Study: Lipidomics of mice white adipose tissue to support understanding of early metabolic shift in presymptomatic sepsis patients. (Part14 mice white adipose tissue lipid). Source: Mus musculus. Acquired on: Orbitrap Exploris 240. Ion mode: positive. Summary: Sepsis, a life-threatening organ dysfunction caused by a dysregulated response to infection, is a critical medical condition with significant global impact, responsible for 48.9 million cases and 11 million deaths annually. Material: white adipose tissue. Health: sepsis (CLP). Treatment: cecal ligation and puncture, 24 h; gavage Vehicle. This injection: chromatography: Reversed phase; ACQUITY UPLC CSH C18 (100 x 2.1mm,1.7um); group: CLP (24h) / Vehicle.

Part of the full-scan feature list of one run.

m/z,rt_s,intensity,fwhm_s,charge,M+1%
968.259,414,7.6e5,8,-,-
970.258,414,4.7e5,9,1,58
940.228,414,4.3e5,13,1,93
772.528,416,1.4e6,8,1,59
969.260,416,5.7e5,10,-,-
416.365,417,2.3e6,6,1,31
706.538,418,7.2e6,9,1,42
604.494,421,9.6e5,8,1,39
738.647,424,6.9e6,8,1,44
592.494,426,9.3e5,6,1,43
854.571,426,8.6e5,9,1,48
597.449,426,4.9e5,7,1,47
729.591,429,2.2e6,9,1,47
792.591,429,1.1e6,9,1,49
858.525,429,9.6e5,9,1,59
858.600,430,8.6e5,8,1,57
874.491,430,6.8e5,9,-,-
772.292,432,6.4e6,7,1,69
722.512,432,4.7e5,9,-,-
752.560,432,5.7e5,11,1,51
667.176,433,1.4e6,6,1,61
786.310,433,8.8e5,8,1,61
800.323,434,1.5e6,8,1,66
761.201,434,1.0e6,7,-,-
790.247,434,6.6e5,7,1,75
760.200,435,1.2e6,7,-,-
536.165,436,7.6e6,7,1,48
430.379,436,1.4e6,6,1,36
762.201,436,8.4e5,7,1,44
583.577,437,1.2e6,5,1,33
510.488,438,3.5e6,5,1,34
492.478,438,3.0e6,6,1,38
532.470,439,1.3e6,6,1,38
925.514,439,1.1e6,7,1,49
909.546,441,1.9e6,7,1,53
932.623,441,6.5e5,8,1,56
887.564,441,5.9e6,7,1,50
627.535,441,4.1e6,6,1,41
756.555,441,1.2e6,7,1,63
651.438,441,5.7e5,8,-,-
792.591,442,9.4e5,9,1,34
859.602,442,7.7e5,7,-,-
835.536,442,5.5e5,7,-,-
630.511,443,2.0e6,7,1,39
203.086,443,1.4e6,9,-,-
805.050,443,9.9e5,7,-,-
793.560,443,9.3e5,6,2,126
635.465,443,6.4e5,10,1,56
1184.335,443,5.8e5,5,2,146
1218.326,443,5.5e5,6,2,131
820.525,443,6.8e6,8,1,52
202.078,443,6.2e6,8,1,12
840.625,443,6.9e5,10,-,-
841.624,443,6.4e5,10,-,-
801.544,444,1.4e6,5,2,99
410.762,444,1.3e6,8,2,52
858.597,444,1.1e6,6,-,-
872.539,444,1.0e6,6,1,48
1192.329,444,9.9e5,4,2,73
786.504,444,7.8e5,8,-,-
941.544,444,7.6e5,8,1,57
855.661,444,6.2e5,8,1,64
836.035,444,4.7e5,5,-,-
862.507,445,4.7e5,5,-,-
754.536,445,1.5e6,10,1,49
866.525,445,1.1e6,10,1,68
930.608,445,6.6e5,10,1,81
889.525,445,4.4e5,8,-,-
762.530,446,7.8e5,10,1,52
938.534,446,6.7e5,8,1,55
966.528,446,5.5e5,6,-,-
768.591,447,5.3e5,7,-,-
748.527,447,6.5e6,8,1,45
723.516,447,5.5e5,8,-,-
770.512,447,4.7e5,14,-,-
740.559,449,4.6e5,10,-,-
554.478,450,3.2e6,8,1,38
559.433,450,3.2e6,7,1,39
722.513,450,9.8e5,10,-,-
575.407,451,2.4e6,7,1,36
596.526,451,4.4e5,5,1,36
582.509,452,8.3e5,7,1,37
659.527,452,4.6e5,6,1,38
908.293,454,4.0e6,7,1,76
816.263,454,2.5e6,7,1,70
857.184,454,1.2e6,6,1,83
893.259,454,4.3e5,5,-,-
880.262,454,6.4e6,7,1,84
894.277,454,2.5e6,7,1,82
873.160,454,1.1e6,7,1,78
892.539,454,5.4e5,16,-,-
594.557,454,4.7e5,5,-,-
705.591,455,7.7e6,8,1,42
817.193,455,2.0e6,7,-,-
818.194,455,1.7e6,6,1,82
766.561,455,8.4e5,12,1,66
558.486,456,5.9e6,7,1,34
625.423,456,5.9e5,5,1,33
878.243,456,5.3e5,7,1,77
727.572,456,5.3e5,7,-,-
882.261,456,4.8e6,7,1,51
880.591,456,2.9e6,8,1,60
609.593,456,2.5e6,8,1,48
836.199,456,1.7e6,6,1,83
863.564,456,9.7e5,6,1,47
864.230,456,8.1e5,6,1,60
686.219,456,6.4e5,10,-,-
595.580,456,5.7e5,8,-,-
574.460,457,1.8e6,7,1,42
1093.983,457,1.2e6,5,1,64
830.567,458,5.8e6,8,1,50
604.494,458,8.8e5,7,1,51
603.534,458,5.8e5,9,-,-
723.556,458,4.4e5,8,-,-
700.573,458,1.8e6,7,-,-
846.540,458,1.4e6,9,1,59
203.081,458,5.9e5,12,-,-
789.544,458,4.7e5,9,-,-
1316.048,459,7.1e5,4,1,103
630.509,459,7.0e5,7,1,45
722.553,460,1.1e6,7,-,-
834.528,460,8.7e5,9,1,59
1207.837,460,5.4e5,5,-,-
202.078,460,4.9e6,12,-,-
203.086,460,1.2e6,10,-,-
788.544,460,6.3e5,10,-,-
398.762,461,1.0e6,9,2,43
701.576,461,6.9e5,8,-,-
783.186,461,5.1e5,8,-,-
849.548,461,4.6e5,7,-,-
720.553,461,4.3e5,5,-,-
796.525,462,4.9e6,8,1,51
669.154,462,1.8e6,8,1,57
759.502,462,1.5e6,5,-,-
842.522,462,1.4e6,9,-,-
942.527,462,4.7e5,8,-,-
804.264,462,4.6e6,7,1,70
781.055,462,1.1e6,5,-,-
797.161,462,8.6e5,9,-,-
777.541,462,8.5e5,8,2,98
781.188,462,8.4e5,7,-,-
769.557,462,7.6e5,8,2,133
1182.332,462,6.7e5,6,2,93
741.195,463,8.1e6,7,1,71
834.600,463,3.2e6,12,1,53
819.282,463,1.1e6,8,-,-
848.543,463,8.5e5,10,-,-
815.554,463,7.8e5,9,1,41
782.188,463,7.0e5,5,-,-
778.547,463,6.8e5,5,-,-
817.623,463,5.9e5,8,-,-
1148.841,463,5.7e5,5,-,-
910.511,463,5.1e5,10,1,55
745.195,464,9.9e5,8,1,55
820.276,464,9.4e5,8,1,49
781.230,464,7.6e5,8,-,-
917.544,464,5.5e5,10,-,-
798.162,464,7.6e5,7,1,69
843.524,464,7.4e5,8,-,-
831.657,464,4.9e5,10,-,-
838.559,465,1.7e6,8,1,64
914.529,465,5.5e5,8,-,-
728.267,471,1.1e6,7,1,73
608.526,471,7.1e5,13,1,42
724.529,471,5.1e5,10,1,51
445.368,472,2.7e6,13,-,-
489.430,472,5.1e5,13,-,-
488.434,473,7.2e5,12,-,-
717.590,474,2.4e6,8,1,47
446.371,474,1.0e6,13,1,19
880.261,474,4.8e5,10,1,76
912.198,474,4.4e5,7,-,-
411.770,474,4.4e5,8,-,-
852.231,475,1.2e6,8,1,86
602.426,475,6.4e5,13,-,-
536.504,475,2.8e6,8,1,47
581.497,475,1.2e6,12,1,32
518.493,476,2.1e6,8,1,36
558.486,476,1.2e6,7,1,41
806.567,477,6.3e6,8,1,51
452.362,477,6.2e6,11,1,33
834.600,477,4.7e6,7,1,51
468.336,477,3.2e6,10,1,32
816.590,477,2.9e6,8,1,50
820.585,477,2.0e6,7,1,56
601.423,477,1.8e6,13,-,-
881.735,477,1.3e6,9,1,70
822.541,477,1.3e6,8,1,52
854.229,477,9.5e5,7,1,48
586.453,477,7.7e5,12,1,27
908.294,477,7.4e5,7,1,70
609.593,477,7.3e5,8,1,35
868.538,477,6.6e5,9,-,-
810.524,477,5.7e5,10,1,43
580.494,477,3.1e6,12,-,-
690.543,477,8.1e5,8,1,52
585.449,479,1.8e6,14,-,-
762.503,479,7.5e5,10,-,-
766.576,479,5.0e5,8,1,48
784.707,479,4.4e5,7,-,-
1014.824,479,4.8e5,11,-,-
720.554,482,2.5e6,10,1,36
717.526,483,4.6e5,6,-,-
958.298,484,1.5e6,8,1,21
794.599,484,1.4e6,10,-,-
941.284,484,6.2e5,9,-,-
950.283,484,5.9e5,8,-,-
996.310,484,5.8e5,6,-,-
889.232,485,1.7e6,9,-,-
818.213,485,6.3e5,5,-,-
815.214,485,1.8e6,8,1,68
925.114,485,9.2e5,8,-,-
926.112,485,8.9e5,9,-,-
429.089,485,7.4e5,8,1,41
1024.341,485,6.2e5,8,1,66
1165.139,485,4.5e5,5,-,-
761.201,485,4.4e5,4,-,-
925.367,486,1.9e6,9,1,78
965.297,486,1.7e6,11,-,-
938.286,486,1.3e6,9,-,-
939.287,486,1.3e6,9,-,-
878.282,486,7.8e5,8,-,-
227.449,486,4.9e5,8,-,-
231.570,486,4.7e5,9,-,-
792.590,487,7.8e6,11,1,54
925.149,487,2.9e6,9,1,88
355.070,487,2.8e6,7,1,26
359.029,487,2.1e6,8,1,24
299.062,487,1.9e6,9,1,18
268.978,487,1.4e6,5,-,-
445.120,487,8.3e5,9,-,-
855.247,487,5.8e5,3,-,-
227.022,487,5.2e5,9,-,-
966.317,487,6.8e6,9,1,91
202.078,487,6.0e6,9,1,14
945.199,487,3.7e6,7,1,83
925.393,487,2.9e6,8,1,89
743.174,487,2.1e6,9,1,75
925.173,487,2.0e6,9,-,-
926.171,487,2.0e6,9,1,60
951.282,487,1.6e6,9,-,-
817.213,487,1.1e6,7,-,-
925.427,487,9.9e5,8,1,92
833.225,487,9.8e5,7,-,-
285.010,487,9.2e5,9,-,-
880.280,487,7.1e5,5,-,-
231.071,487,7.0e5,8,-,-
231.321,487,5.1e5,9,-,-
909.246,487,5.0e5,8,1,67
655.123,487,5.0e5,7,-,-
906.314,487,4.9e5,6,-,-
227.452,487,4.6e5,7,-,-
850.251,488,5.9e6,9,1,76
891.233,488,1.7e6,7,1,59
203.086,488,1.4e6,10,-,-
653.124,488,9.2e5,8,-,-
940.286,488,9.1e5,8,-,-
971.313,488,7.0e5,9,-,-
225.043,488,6.0e5,9,-,-
308.026,488,5.9e5,8,-,-
223.064,488,5.4e5,11,-,-
760.202,488,4.6e5,13,-,-
890.233,488,1.7e6,9,-,-
879.283,488,6.4e5,10,-,-
975.281,488,4.5e5,7,-,-
834.224,489,6.8e5,11,1,73
788.519,492,8.0e5,8,1,52
796.584,492,1.4e6,10,1,59
716.559,493,2.5e6,9,1,42
580.494,493,1.5e6,9,1,40
585.449,493,1.2e6,8,1,40
804.488,493,4.7e5,15,-,-
880.262,494,7.7e6,8,1,86
908.293,494,6.9e6,9,1,91
894.278,494,3.3e6,8,1,83
857.185,494,2.1e6,9,1,87
817.192,494,2.0e6,7,1,77
873.159,494,1.8e6,8,1,68
601.423,494,1.2e6,8,1,39
752.607,494,5.0e6,9,-,-
775.595,495,2.7e6,8,1,43
812.607,495,9.8e5,10,-,-
692.559,495,5.5e5,9,1,43
745.152,495,5.1e5,4,1,70
819.609,496,3.7e6,9,1,31
791.571,497,7.1e5,9,-,-
818.606,498,6.8e6,9,-,-
806.568,498,1.5e6,13,1,51
831.570,498,9.2e5,9,1,48
738.504,498,5.6e5,9,1,52
790.571,498,4.4e5,9,-,-
746.570,498,3.7e6,11,1,39
1164.138,498,5.1e5,8,1,86
830.567,500,1.7e6,10,-,-
804.530,500,6.9e5,8,-,-
788.557,500,3.0e6,9,1,47
371.241,500,4.4e5,13,1,23
776.232,501,1.9e6,10,1,73
741.195,502,6.7e5,9,1,68
804.265,502,5.5e5,10,1,63
770.510,503,1.6e6,9,1,49
910.218,503,9.5e5,7,1,86
821.617,503,5.0e5,10,1,47
786.476,504,5.6e5,9,-,-
700.235,506,1.6e6,8,1,67
524.504,506,1.2e6,8,1,39
506.493,506,9.2e5,8,1,34
546.486,506,5.5e5,8,1,37
597.593,506,5.8e5,7,1,40
661.480,511,6.1e5,10,1,53
648.557,512,2.4e6,9,1,47
656.525,512,1.0e6,9,1,45
662.572,512,6.2e5,9,1,43
677.454,512,4.6e5,11,1,51
571.473,512,4.4e5,7,1,35
627.439,512,8.3e6,10,1,42
634.541,512,4.8e6,9,1,47
638.270,512,1.6e6,8,1,56
589.483,512,1.1e6,9,1,38
1199.940,512,8.8e5,7,1,87
778.538,512,4.4e5,9,1,47
796.585,513,7.3e6,9,1,50
764.520,513,5.9e5,9,1,42
834.601,513,2.6e6,11,1,52
814.560,515,1.8e6,9,1,48
772.585,515,1.7e6,11,1,50
838.559,515,8.3e5,9,1,49
718.574,515,1.2e6,13,1,40
774.543,516,6.3e6,12,1,52
279.232,521,6.2e5,11,1,26
742.575,525,2.8e6,11,1,47
954.154,525,1.1e6,9,1,86
768.590,525,8.6e6,11,1,49
701.235,525,7.5e5,15,-,-
1010.216,525,5.2e5,9,1,87
630.510,525,4.3e5,9,1,42
700.235,527,1.1e6,15,-,-
702.237,527,5.0e5,13,1,44
750.544,528,1.8e6,9,1,48
734.614,531,5.8e5,9,1,47
711.566,534,4.9e5,9,1,41
772.585,535,8.7e6,13,1,51
766.538,536,2.0e6,12,1,48
674.514,537,1.1e6,11,1,40
816.589,539,4.5e5,14,-,-
776.558,539,5.5e5,10,-,-
300.145,539,5.0e5,125,-,-
688.588,540,2.2e6,8,1,51
1104.170,540,2.0e6,10,-,-
1160.232,540,7.3e5,11,1,109
673.552,540,4.5e5,9,-,-
658.539,541,1.1e6,7,-,-
1132.201,541,4.8e5,9,1,97
699.451,541,4.8e5,7,1,45
1109.168,541,4.3e5,9,-,-
674.573,541,7.8e6,8,1,47
646.541,541,9.1e5,8,1,56
704.563,541,5.7e5,7,1,39
335.258,542,5.3e5,6,-,-
830.462,542,4.3e5,10,1,57
1251.971,543,4.5e6,6,1,78
615.498,543,3.4e6,8,1,44
659.538,543,7.6e5,9,-,-
706.541,543,7.5e5,8,1,49
597.488,543,7.2e5,9,1,58
676.532,543,6.8e5,5,1,38
337.274,543,4.7e5,8,1,26
656.525,543,3.2e6,8,1,40
1105.171,543,1.8e6,10,1,94
681.488,543,4.9e5,7,1,33
661.482,544,2.0e6,8,1,49
797.619,544,1.5e6,8,-,-
677.455,544,1.4e6,8,1,45
762.477,544,1.0e6,8,1,51
820.622,544,6.8e5,9,1,56
594.509,544,5.5e5,16,-,-
371.241,544,4.8e5,28,1,35
746.509,545,3.0e6,10,1,48
202.078,545,2.8e6,17,1,12
798.599,545,1.9e6,11,1,43
1448.048,545,1.8e6,7,1,86
684.556,545,1.1e6,6,1,37
768.494,545,5.7e5,9,-,-
886.632,545,4.5e5,8,1,57
929.250,546,5.3e5,10,1,64
1471.074,547,6.9e5,5,1,87
203.086,547,6.0e5,16,-,-
834.466,547,5.0e5,10,-,-
744.590,547,7.3e6,10,1,46
753.585,547,1.1e6,9,1,53
891.212,547,1.1e6,7,1,82
982.312,547,7.0e5,7,1,81
714.250,547,4.6e5,8,1,58
832.583,547,4.4e5,8,-,-
928.249,548,1.2e6,9,-,-
954.280,548,4.9e5,8,1,84
1044.203,549,1.1e6,14,1,96
872.557,549,2.8e6,9,1,49
746.598,549,9.7e5,10,1,20
918.555,550,6.4e5,9,1,62
